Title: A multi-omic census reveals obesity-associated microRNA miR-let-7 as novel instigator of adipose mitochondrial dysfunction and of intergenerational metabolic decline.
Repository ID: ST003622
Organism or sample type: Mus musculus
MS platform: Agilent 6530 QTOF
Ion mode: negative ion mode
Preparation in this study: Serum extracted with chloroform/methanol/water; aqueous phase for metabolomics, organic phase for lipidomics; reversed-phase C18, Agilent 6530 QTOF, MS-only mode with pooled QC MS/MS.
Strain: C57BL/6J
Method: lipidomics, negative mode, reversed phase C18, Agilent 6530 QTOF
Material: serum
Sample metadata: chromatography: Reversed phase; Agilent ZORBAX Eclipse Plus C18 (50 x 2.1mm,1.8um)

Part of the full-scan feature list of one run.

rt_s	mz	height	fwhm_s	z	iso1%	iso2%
7	291.010	1.3e3	4	-	-	-
10	171.097	1.1e3	7	-	-	-
11	397.223	1.5e3	10	-	-	-
12	253.031	1.1e3	7	-	-	-
13	155.005	1.7e3	5	-	-	-
14	500.174	1.5e3	7	-	-	-
14	983.005	1.4e3	13	-	-	-
15	309.172	2.1e3	3	-	-	-
15	306.026	1.5e3	12	-	-	-
16	291.008	1.9e3	6	-	-	-
16	218.932	1.6e3	10	-	-	-
16	423.139	1.3e3	3	1	31	-
16	292.025	1.2e3	3	-	-	-
17	224.025	2.2e3	3	-	-	-
17	340.121	1.4e3	3	-	-	-
24	442.892	1.1e3	15	-	-	-
26	1037.987	1.3e3	12	-	-	-
34	204.969	1.4e3	28	-	-	-
34	249.963	1.7e3	27	-	-	-
45	441.250	1.2e3	5	-	-	-
45	551.030	1.1e3	5	-	-	-
45	703.001	1.1e3	5	-	-	-
46	121.030	2.4e3	6	-	-	-
46	132.867	1.5e3	5	-	-	-
46	423.152	1.4e3	5	-	-	-
46	397.228	1.2e3	5	-	-	-
46	421.157	2.7e3	3	-	-	-
46	607.358	2.1e3	3	-	-	-
46	453.284	1.8e3	3	-	-	-
46	939.581	1.8e3	2	1	41	-
46	391.284	1.4e3	3	-	-	-
46	676.431	1.3e3	2	-	-	-
47	871.515	2.5e3	3	1	53	55
47	217.122	2.4e3	7	-	-	-
47	218.931	2.3e3	5	-	-	-
47	169.122	2.0e3	3	-	-	-
47	563.331	1.9e3	3	-	-	-
47	373.164	1.7e3	3	-	-	-
47	134.865	1.5e3	5	-	-	-
47	609.350	1.1e3	3	-	-	-
47	410.256	1.1e3	4	-	-	-
47	155.005	1.5e3	4	-	-	-
47	249.149	1.4e3	4	-	-	-
47	386.233	1.2e3	3	-	-	-
47	507.269	1.1e3	4	-	-	-
48	374.993	2.3e3	23	-	-	-
48	293.051	2.2e3	3	-	-	-
48	456.992	1.8e3	5	-	-	-
48	620.300	1.8e3	4	-	-	-
48	447.233	1.5e3	3	-	-	-
48	686.322	1.5e3	4	-	-	-
48	197.048	1.5e3	4	-	-	-
48	335.212	1.4e3	3	-	-	-
48	255.012	1.3e3	8	-	-	-
48	227.201	1.1e3	4	-	-	-
48	276.992	2.2e3	6	-	-	-
48	234.975	1.8e3	6	-	-	-
48	221.013	1.6e3	5	-	-	-
48	283.034	1.4e3	5	-	-	-
48	256.236	1.4e3	5	-	-	-
48	300.011	1.3e3	5	-	-	-
48	146.979	1.2e3	2	-	-	-
49	224.023	2.1e3	6	-	-	-
49	183.137	1.9e3	4	-	-	-
49	101.002	1.9e3	6	-	-	-
49	253.032	1.8e3	5	-	-	-
49	777.470	1.7e3	4	-	-	-
49	209.003	1.4e3	5	-	-	-
49	475.211	1.4e3	5	-	-	-
49	698.317	1.3e3	4	-	-	-
49	433.214	1.3e3	4	-	-	-
49	376.101	1.2e3	5	-	-	-
49	359.000	1.1e3	4	-	-	-
49	323.184	2.7e3	4	-	-	-
49	375.186	1.5e3	2	-	-	-
49	150.999	1.4e3	5	-	-	-
49	499.325	1.3e3	4	-	-	-
49	306.028	1.2e3	4	-	-	-
50	573.326	2.1e3	11	-	-	-
50	733.437	1.6e3	3	-	-	-
50	377.228	1.3e3	4	-	-	-
51	1162.189	1.5e3	2	-	-	-
52	1051.946	2.2e3	5	-	-	-
52	689.412	1.8e3	4	-	-	-
52	1214.183	1.8e3	5	-	-	-
52	1226.215	1.2e3	5	-	-	-
52	337.205	3.0e3	4	-	-	-
52	1186.148	2.5e3	5	-	-	-
52	1198.186	1.7e3	6	-	-	-
52	1031.978	1.4e3	6	-	-	-
52	1212.199	1.3e3	6	-	-	-
53	981.742	2.7e3	6	-	-	-
53	1116.137	1.6e3	3	-	-	-
53	1015.983	1.6e3	4	-	-	-
53	335.149	1.4e3	6	-	-	-
54	570.331	1.9e3	3	-	-	-
54	654.383	1.8e3	7	-	-	-
54	645.385	1.6e3	5	-	-	-
55	551.032	1.6e3	6	-	-	-
55	689.175	3.1e3	8	-	-	-
55	381.232	2.9e3	6	-	-	-
55	545.014	2.4e3	17	-	-	-
55	373.010	2.1e3	13	-	-	-
55	425.258	2.0e3	6	-	-	-
55	469.280	1.5e3	4	-	-	-
55	710.328	1.1e3	3	-	-	-
56	634.335	3.0e3	6	1	52	-
56	306.025	2.3e3	23	-	-	-
56	421.162	2.2e3	3	-	-	-
56	601.348	2.0e3	10	-	-	-
56	422.134	1.8e3	7	-	-	-
56	509.287	1.3e3	6	-	-	-
56	347.151	1.3e3	6	-	-	-
56	448.999	1.2e3	6	-	-	-
56	716.350	1.2e3	2	-	-	-
56	610.347	1.1e3	10	-	-	-
56	609.357	2.7e3	6	-	-	-
56	401.132	2.3e3	9	-	-	-
56	325.194	2.2e3	4	-	-	-
56	197.963	2.1e3	6	-	-	-
56	627.017	1.7e3	15	-	-	-
56	219.006	1.7e3	7	-	-	-
56	146.981	1.7e3	6	-	-	-
56	417.034	1.7e3	5	-	-	-
56	538.999	1.5e3	10	-	-	-
56	474.265	1.4e3	9	-	-	-
56	376.100	1.3e3	5	-	-	-
56	423.140	1.2e3	4	-	-	-
56	528.295	1.1e3	3	-	-	-
57	150.998	2.5e3	16	-	-	-
57	215.037	2.3e3	5	-	-	-
57	209.004	2.0e3	17	-	-	-
57	359.183	1.3e3	3	-	-	-
57	524.315	1.3e3	5	-	-	-
57	482.155	1.2e3	2	-	-	-
57	480.295	1.1e3	5	-	-	-
57	276.991	2.8e3	9	-	-	-
57	388.253	2.2e3	6	-	-	-
57	777.492	1.7e3	6	1	47	-
57	430.155	1.2e3	5	-	-	-
57	231.051	1.2e3	5	-	-	-
57	674.411	1.2e3	5	-	-	-
57	380.247	1.1e3	7	-	-	-
58	475.216	2.7e3	10	-	-	-
58	101.001	2.6e3	16	-	-	-
58	221.020	2.2e3	3	-	-	-
58	243.196	2.2e3	4	-	-	-
58	653.300	1.9e3	6	-	-	-
58	159.978	1.7e3	10	-	-	-
58	506.271	1.5e3	9	-	-	-
58	456.998	1.4e3	3	-	-	-
58	495.295	1.3e3	6	-	-	-
58	365.032	1.3e3	14	-	-	-
58	255.011	1.3e3	5	-	-	-
58	269.088	3.1e3	24	-	-	-
58	283.031	2.5e3	12	-	-	-
58	753.189	2.4e3	6	1	33	-
58	450.260	2.0e3	8	-	-	-
58	298.245	1.7e3	8	-	-	-
58	203.029	1.7e3	17	-	-	-
58	900.336	1.5e3	2	-	-	-
58	431.195	1.3e3	4	-	-	-
58	118.970	1.2e3	7	-	-	-
58	496.291	1.1e3	7	-	-	-
59	630.387	3.0e3	5	-	-	-
59	608.356	2.8e3	11	-	-	-
59	375.180	2.4e3	14	-	-	-
59	818.337	2.0e3	11	-	-	-
59	565.328	1.8e3	10	-	-	-
59	202.035	1.4e3	16	-	-	-
59	302.998	1.3e3	4	-	-	-
59	643.384	1.2e3	5	-	-	-
59	482.150	1.1e3	6	-	-	-
59	570.318	2.2e3	7	-	-	-
59	733.465	2.0e3	8	1	61	-
59	598.347	1.5e3	6	-	-	-
59	461.258	1.2e3	12	-	-	-
60	563.331	2.7e3	6	-	-	-
60	824.357	1.7e3	12	-	-	-
60	900.345	1.3e3	8	-	-	-
60	510.304	1.2e3	12	-	-	-
60	473.275	1.2e3	6	-	-	-
60	643.378	1.1e3	5	-	-	-
60	336.181	2.0e3	5	-	-	-
60	633.390	1.9e3	2	-	-	-
60	353.213	1.9e3	4	-	-	-
60	101.020	1.7e3	8	-	-	-
60	303.160	1.6e3	7	-	-	-
60	185.154	1.4e3	5	-	-	-
60	982.346	1.3e3	4	-	-	-
60	1080.004	1.3e3	5	-	-	-
60	617.358	1.2e3	6	-	-	-
60	329.016	1.1e3	10	-	-	-
60	176.056	1.1e3	15	-	-	-
60	687.375	1.1e3	3	-	-	-
61	235.168	2.6e3	6	-	-	-
61	300.007	1.8e3	25	-	-	-
61	451.270	1.5e3	6	1	43	-
61	169.011	1.1e3	5	-	-	-
61	209.152	1.1e3	4	-	-	-
61	181.008	2.2e3	27	-	-	-
61	237.148	2.2e3	7	-	-	-
61	762.442	1.4e3	6	-	-	-
61	571.323	1.3e3	7	-	-	-
61	766.358	1.3e3	6	-	-	-
61	569.329	1.2e3	10	-	-	-
61	665.392	1.2e3	6	-	-	-
61	129.054	1.1e3	4	-	-	-
62	564.328	2.4e3	11	-	-	-
62	422.251	1.2e3	6	-	-	-
62	288.013	1.1e3	4	-	-	-
62	157.081	1.1e3	6	-	-	-
62	187.021	1.1e3	13	-	-	-
62	819.341	1.1e3	10	-	-	-
62	689.433	2.4e3	7	-	-	-
62	599.349	1.5e3	9	-	-	-
62	336.185	1.5e3	2	-	-	-
62	490.278	1.4e3	8	-	-	-
62	647.349	1.3e3	6	-	-	-
63	185.152	2.0e3	10	-	-	-
63	596.330	1.1e3	5	-	-	-
63	396.981	1.1e3	6	-	-	-
63	1179.679	2.6e3	7	1	76	27
63	221.153	2.4e3	11	-	-	-
63	1261.680	1.4e3	9	1	60	-
63	314.981	1.1e3	16	-	-	-
63	817.201	1.1e3	7	-	-	-
63	441.250	1.1e3	4	-	-	-
64	221.021	2.6e3	15	-	-	-
64	135.030	1.8e3	20	-	-	-
64	1203.678	1.6e3	8	1	76	-
64	240.977	1.5e3	5	-	-	-
64	709.351	1.5e3	5	-	-	-
64	459.250	1.3e3	12	-	-	-
64	1617.007	1.2e3	5	1	95	-
64	774.442	1.1e3	7	-	-	-
64	632.353	2.4e3	3	1	47	-
64	415.301	1.4e3	8	-	-	-
64	128.033	1.3e3	19	-	-	-
64	325.184	1.2e3	12	-	-	-
64	1019.608	1.2e3	11	1	61	-
65	718.409	2.0e3	4	-	-	-
65	173.079	1.4e3	11	-	-	-
65	233.152	1.4e3	10	-	-	-
65	573.342	1.3e3	4	-	-	-
65	447.220	1.3e3	6	-	-	-
65	183.005	1.2e3	10	-	-	-
65	1169.680	1.1e3	7	1	61	-
65	662.359	2.2e3	12	-	-	-
65	760.336	2.1e3	10	1	51	-
65	675.413	2.0e3	8	-	-	-
65	645.403	1.9e3	9	-	-	-
65	431.227	1.7e3	3	-	-	-
65	589.350	1.5e3	5	-	-	-
65	295.220	1.5e3	3	-	-	-
65	1043.608	1.3e3	6	1	59	-
65	381.247	1.2e3	5	-	-	-
66	483.234	2.2e3	4	-	-	-
66	256.235	1.8e3	12	-	-	-
66	800.416	1.5e3	6	-	-	-
66	303.000	1.5e3	7	-	-	-
66	311.168	1.4e3	14	-	-	-
66	766.350	1.4e3	7	-	-	-
66	219.002	1.3e3	5	-	-	-
66	186.039	1.2e3	21	-	-	-
67	155.001	3.0e3	16	-	-	-
67	279.230	2.5e3	24	-	-	-
67	369.208	2.1e3	5	-	-	-
67	195.082	2.1e3	26	-	-	-
67	519.286	1.8e3	8	-	-	-
67	198.156	1.5e3	7	-	-	-
67	529.317	2.0e3	13	-	-	-
67	352.211	1.7e3	34	-	-	-
67	607.285	1.7e3	3	-	-	-
67	730.416	1.5e3	8	1	53	-
67	159.976	1.4e3	9	-	-	-
67	490.284	1.3e3	9	-	-	-
67	373.008	1.1e3	5	-	-	-
68	309.175	2.9e3	19	-	-	-
68	559.289	2.3e3	7	-	-	-
68	674.391	2.2e3	8	-	-	-
68	756.394	2.2e3	6	1	57	-
68	351.214	2.1e3	7	-	-	-
68	225.007	2.1e3	6	-	-	-
68	340.124	2.0e3	72	-	-	-
68	632.363	1.4e3	2	-	-	-
68	101.020	1.3e3	16	-	-	-
68	403.233	1.3e3	7	-	-	-
68	300.011	1.1e3	4	-	-	-
68	482.151	1.1e3	5	-	-	-
68	280.101	1.1e3	9	-	-	-
68	321.230	2.2e3	2	-	-	-
68	421.156	1.7e3	10	-	-	-
68	337.230	1.4e3	27	-	-	-
68	217.161	1.3e3	7	-	-	-
68	570.330	1.1e3	16	-	-	-
68	282.250	1.1e3	24	-	-	-
69	121.031	1.9e3	22	-	-	-
69	353.209	1.8e3	17	-	-	-
69	599.329	1.5e3	6	-	-	-
69	511.307	1.5e3	9	-	-	-
69	133.031	1.5e3	14	-	-	-
69	553.289	1.4e3	3	-	-	-
69	161.044	1.3e3	23	-	-	-
69	220.081	1.3e3	22	-	-	-
69	612.318	1.7e3	11	-	-	-
69	687.382	1.2e3	3	-	-	-
70	233.023	2.0e3	9	-	-	-
70	631.380	2.3e3	9	-	-	-
70	606.358	2.0e3	4	-	-	-
71	601.375	2.5e3	8	-	-	-
71	632.372	1.1e3	5	-	-	-
71	556.538	2.5e3	4	-	-	-
71	155.002	2.1e3	8	-	-	-
71	719.358	2.1e3	9	1	49	-
71	1207.669	1.9e3	6	-	-	-
71	391.229	1.2e3	7	-	-	-
72	686.378	2.3e3	11	-	-	-
72	236.972	1.7e3	19	-	-	-
72	652.339	1.5e3	6	-	-	-
72	592.304	1.5e3	11	-	-	-
72	612.322	1.4e3	3	-	-	-
72	734.320	1.1e3	9	-	-	-
72	531.316	1.7e3	6	-	-	-
72	515.263	1.6e3	5	-	-	-
72	541.334	1.5e3	6	-	-	-
72	306.175	1.4e3	3	-	-	-
72	1627.009	1.4e3	4	1	90	47
72	447.205	1.3e3	4	-	-	-
73	1213.682	2.6e3	7	1	59	37
73	558.342	2.3e3	6	-	-	-
73	532.302	2.2e3	9	-	-	-
73	800.359	2.0e3	10	-	-	-
73	240.975	1.8e3	22	-	-	-
73	467.285	1.4e3	7	-	-	-
73	1208.669	1.3e3	6	1	54	-
73	473.253	1.2e3	11	-	-	-
73	753.188	1.2e3	12	-	-	-
73	794.339	2.4e3	10	1	40	-
73	441.263	1.7e3	9	-	-	-
73	1571.022	1.5e3	5	1	75	-
74	250.006	1.4e3	4	-	-	-
74	415.304	1.7e3	18	-	-	-
74	669.346	1.6e3	6	-	-	-
75	1157.693	1.8e3	9	1	46	-
75	415.229	1.7e3	6	-	-	-
75	876.341	1.7e3	10	1	39	-
75	947.610	1.5e3	5	1	60	-
75	1100.696	1.4e3	10	-	-	-
75	761.450	1.3e3	8	1	68	-
75	687.382	1.1e3	6	-	-	-
75	269.087	1.8e3	6	-	-	-
76	431.229	1.7e3	9	-	-	-
76	660.351	1.5e3	13	-	-	-
76	947.605	1.4e3	5	1	64	-
76	413.271	1.5e3	2	-	-	-
76	397.231	1.3e3	13	-	-	-
76	311.169	1.1e3	14	-	-	-
77	317.172	1.8e3	7	-	-	-
77	401.136	1.6e3	8	-	-	-
77	717.422	1.5e3	11	-	-	-
77	283.032	2.0e3	10	-	-	-
77	387.205	1.8e3	4	-	-	-
77	397.238	1.4e3	5	-	-	-
78	295.225	2.1e3	14	-	-	-
78	520.908	2.0e3	5	-	-	-
78	656.882	1.3e3	12	-	-	-
78	384.934	1.1e3	10	-	-	-
78	543.325	2.9e3	6	-	-	-
78	365.265	1.7e3	5	-	-	-
78	345.244	1.3e3	4	-	-	-
79	197.048	2.4e3	29	-	-	-
79	221.018	2.2e3	18	-	-	-
79	475.214	2.1e3	10	-	-	-
79	526.294	2.1e3	12	-	-	-
79	413.265	1.4e3	2	-	-	-
79	282.175	1.2e3	4	-	-	-
79	558.331	1.6e3	8	-	-	-
79	294.177	1.2e3	4	-	-	-
79	417.234	1.1e3	4	-	-	-
80	363.175	1.9e3	5	-	-	-
80	211.168	1.9e3	7	-	-	-
80	303.000	1.7e3	18	-	-	-
80	717.415	1.7e3	4	-	-	-
80	239.063	1.4e3	10	-	-	-
80	610.357	1.3e3	6	-	-	-
80	584.342	1.2e3	2	-	-	-
80	598.368	1.2e3	6	-	-	-
80	269.093	2.2e3	7	-	-	-
80	267.090	1.7e3	4	-	-	-
80	664.389	1.6e3	9	-	-	-
80	902.355	1.5e3	9	-	-	-
80	760.342	1.1e3	9	-	-	-
80	249.975	1.1e3	4	-	-	-
81	634.334	1.7e3	10	1	45	-
81	512.321	1.1e3	12	-	-	-
81	224.024	2.5e3	53	-	-	-
81	569.343	2.0e3	7	1	32	-
81	1183.712	1.5e3	6	1	80	-
81	640.372	1.2e3	6	1	52	-
